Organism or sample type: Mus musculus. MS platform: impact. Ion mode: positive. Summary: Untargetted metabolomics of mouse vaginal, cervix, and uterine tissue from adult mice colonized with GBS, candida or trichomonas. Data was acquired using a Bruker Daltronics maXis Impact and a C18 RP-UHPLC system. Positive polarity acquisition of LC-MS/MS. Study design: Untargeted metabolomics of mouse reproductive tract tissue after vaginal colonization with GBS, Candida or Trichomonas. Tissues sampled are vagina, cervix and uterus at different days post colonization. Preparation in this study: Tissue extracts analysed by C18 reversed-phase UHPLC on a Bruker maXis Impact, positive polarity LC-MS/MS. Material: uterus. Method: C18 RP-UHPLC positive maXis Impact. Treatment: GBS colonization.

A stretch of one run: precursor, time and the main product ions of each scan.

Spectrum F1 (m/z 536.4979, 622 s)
strong (above 50% of base peak): [262.2483]
medium (15-50%): [263.2529]
weak (below 15%): [280.2580,250.2487,129.9855,281.2599]

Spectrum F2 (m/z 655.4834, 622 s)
strong (above 50% of base peak): [655.4832]
weak (below 15%): [317.2048,226.9473,373.2287,158.9609,216.9200,318.2034,90.9771,653.7728,653.4348,339.2834,277.2162,375.2425,313.2687,129.9856,283.2599,589.4717]

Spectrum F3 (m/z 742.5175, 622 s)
strong (above 50% of base peak): [283.2585,742.5175]
medium (15-50%): [255.2278,340.3162,311.2889,312.2875,284.2615]
weak (below 15%): [368.3438,380.3041,341.3195,618.5323,265.9572,226.9480,256.2317,352.2765,200.9485,129.9868,369.3515,313.2883]

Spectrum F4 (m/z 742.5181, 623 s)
strong (above 50% of base peak): [283.2590,742.5182]
medium (15-50%): [340.3178,311.2885,255.2271,284.2632,312.2896]
weak (below 15%): [368.3463,226.9488,380.3085,265.9585,341.3201,618.5399,216.9178,256.2335,369.3530,313.2917,184.0680,740.8177]

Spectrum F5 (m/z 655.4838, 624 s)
strong (above 50% of base peak): [655.4828]
medium (15-50%): [317.2019]
weak (below 15%): [373.2303,226.9467,158.9623,216.9170,318.2036,653.7671,319.2169,311.2874,339.2894,653.4223]

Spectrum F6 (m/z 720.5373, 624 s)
strong (above 50% of base peak): [283.2591,226.9482]
medium (15-50%): [497.2735,255.2281,311.2900,284.2599,720.5439,717.1376,717.4661]
weak (below 15%): [216.9200,498.2758,243.9362,184.0710,312.2946,718.4241,158.9618,656.4896,655.4885,482.3036,702.4449,129.9842,702.1399,256.2400]

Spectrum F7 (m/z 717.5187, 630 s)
strong (above 50% of base peak): [717.5215]
weak (below 15%): [461.2785,335.2148,629.4693,226.9497,158.9615,715.4586]

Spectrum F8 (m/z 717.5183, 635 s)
strong (above 50% of base peak): [717.5221]
weak (below 15%): [335.2115,226.9472,629.4671,461.2779,383.3076,216.9154,90.9775,243.9383,462.2845,630.4689,336.2156,158.9607,384.3222,715.4318]

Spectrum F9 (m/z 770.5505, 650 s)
strong (above 50% of base peak): [226.9477,770.5522,283.2589,311.2897]
medium (15-50%): [340.3169,368.3480,312.2945,158.9609,362.9227,284.2634]
weak (below 15%): [430.9074,646.5669,265.9605,369.3481,380.3135,341.3195,408.3405,498.8964,488.2901,753.2548,227.9535,226.9010,294.9309,216.9185,313.2996]

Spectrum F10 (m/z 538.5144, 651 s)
strong (above 50% of base peak): [264.2651]
medium (15-50%): [265.2687,282.2764]
weak (below 15%): [252.2650,536.6087,283.2807,129.9854,520.5062,265.9585]

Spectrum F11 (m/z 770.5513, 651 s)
strong (above 50% of base peak): [311.2906,283.2598,770.5504]
medium (15-50%): [226.9490,340.3179,368.3468,312.2946]
weak (below 15%): [284.2615,362.9183,369.3534,265.9579,380.3090,341.3194,408.3375,158.9599,430.9172,646.5606,647.5798,294.9345,409.3362,340.2556,381.3012,768.0258]

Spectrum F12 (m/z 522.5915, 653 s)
strong (above 50% of base peak): [522.5922]
medium (15-50%): [264.2650]
weak (below 15%): [265.2691,282.2753,270.3105,252.2652,283.2774]
